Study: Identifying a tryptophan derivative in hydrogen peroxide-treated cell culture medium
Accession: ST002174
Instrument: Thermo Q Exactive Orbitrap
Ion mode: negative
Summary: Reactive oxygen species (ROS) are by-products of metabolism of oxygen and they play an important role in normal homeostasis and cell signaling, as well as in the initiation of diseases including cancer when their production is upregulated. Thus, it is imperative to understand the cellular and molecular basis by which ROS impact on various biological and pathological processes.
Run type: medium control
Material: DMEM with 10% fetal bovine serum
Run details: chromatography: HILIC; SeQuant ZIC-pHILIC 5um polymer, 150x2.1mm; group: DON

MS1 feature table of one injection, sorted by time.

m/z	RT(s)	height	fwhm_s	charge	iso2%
175.9457	788	5.5e4	50	-	-
235.0134	788	5.3e4	13	-	-
359.1199	788	4.7e4	12	-	-
263.0384	788	4.7e4	12	-	-
394.8468	788	4.4e4	28	-	-
283.0298	788	4.3e4	16	-	-
332.8908	788	4.0e4	28	-	-
285.0189	788	3.8e4	12	-	-
139.0061	788	3.6e4	64	-	-
367.1058	788	3.6e4	9	-	-
587.0314	788	3.5e4	14	-	-
663.0264	788	2.6e4	9	-	-
125.0233	788	2.5e4	19	-	-
685.0088	788	2.4e4	12	-	-
319.0437	788	2.4e4	29	-	-
396.9922	788	2.3e4	14	-	-
361.0075	790	5.8e4	16	-	-
282.5223	790	3.9e4	13	2	-
256.9102	790	3.2e4	29	-	-
99.0076	790	2.9e4	18	-	-
315.8796	790	2.9e4	32	-	-
196.9501	790	2.7e4	21	-	-
135.9441	790	2.7e4	32	-	-
296.8694	790	2.5e4	28	-	-
179.0998	790	2.5e4	9	-	-
314.0553	791	4.1e4	12	-	-
118.9172	792	6.5e4	22	-	-
94.9625	792	5.1e4	24	-	-
199.0065	792	2.4e4	43	-	-
161.0082	794	2.1e5	13	1	-
96.9512	794	1.0e5	22	-	-
198.0038	794	8.6e4	16	-	-
91.0390	794	7.0e4	39	-	-
272.9145	794	4.0e4	26	-	-
191.0191	795	4.3e4	79	-	-
392.8580	795	2.5e4	33	-	-
80.9641	796	1.0e5	38	-	-
197.8944	796	2.5e4	27	-	-
189.0510	798	2.4e5	13	1	-
196.8942	798	2.2e5	28	-	-
216.9280	798	2.1e5	69	-	-
314.9055	798	8.3e4	64	-	-
96.9507	798	7.8e4	23	-	-
274.8724	798	6.6e4	26	-	-
198.9173	798	3.8e4	69	-	-
412.8826	798	3.0e4	40	-	-
182.9962	799	7.9e4	17	-	-
190.0480	799	7.5e4	13	-	-
136.9611	799	6.7e4	79	-	-
356.8620	799	3.4e4	68	-	-
374.8472	799	3.1e4	32	-	-
390.8691	799	2.2e4	40	-	-
116.9275	800	1.4e5	26	-	-
96.9855	800	8.8e4	12	-	-
216.9154	800	2.8e4	73	-	-
194.9052	802	2.2e5	26	-	-
118.9505	802	9.1e4	81	-	-
348.9124	802	7.3e4	62	-	-
253.9237	802	5.4e4	64	-	-
336.8877	802	3.6e4	69	-	-
195.9052	802	2.9e4	24	-	-
272.0001	802	2.9e4	19	-	-
234.9134	803	2.0e5	62	-	-
330.9018	803	1.5e5	45	1	-
181.0135	803	1.0e5	24	1	-
196.9282	803	4.8e4	22	-	-
272.8833	803	3.3e4	24	-	-
335.1575	804	9.4e4	15	1	-
345.1658	804	4.1e4	14	-	-
312.8912	807	1.2e5	61	-	-
408.8794	807	2.8e4	42	-	-
293.1357	808	3.5e4	15	-	-
405.1287	808	2.8e4	13	-	-
315.1655	810	3.6e4	15	-	-
189.0398	810	3.3e4	13	-	-
356.9997	811	6.3e4	14	-	-
175.0353	811	3.8e4	11	-	-
132.0292	811	2.8e4	17	-	-
114.9368	811	2.6e4	73	-	-
528.0627	811	2.4e4	14	-	-
179.0487	811	2.4e4	10	-	-
114.9352	813	1.3e5	150	-	-
523.0589	813	6.0e4	14	-	-
213.9845	813	5.0e4	18	-	-
431.0824	813	3.8e4	11	-	-
427.0759	814	1.0e5	11	1	-
402.9954	814	8.9e4	22	-	-
524.0553	814	5.8e4	14	-	-
203.0556	814	3.8e4	11	-	-
447.0634	814	3.2e4	13	-	-
527.0661	814	2.6e4	13	-	-
448.0599	814	2.4e4	13	-	-
403.9920	814	2.2e4	20	-	-
93.0179	816	5.1e4	99	-	-
241.0117	816	5.1e4	11	-	-
372.0667	816	2.6e4	14	-	-
219.5622	817	2.4e5	14	2	-
80.9641	817	9.3e4	25	-	-
368.0595	817	7.6e4	14	-	-
189.0034	817	4.9e4	13	-	-
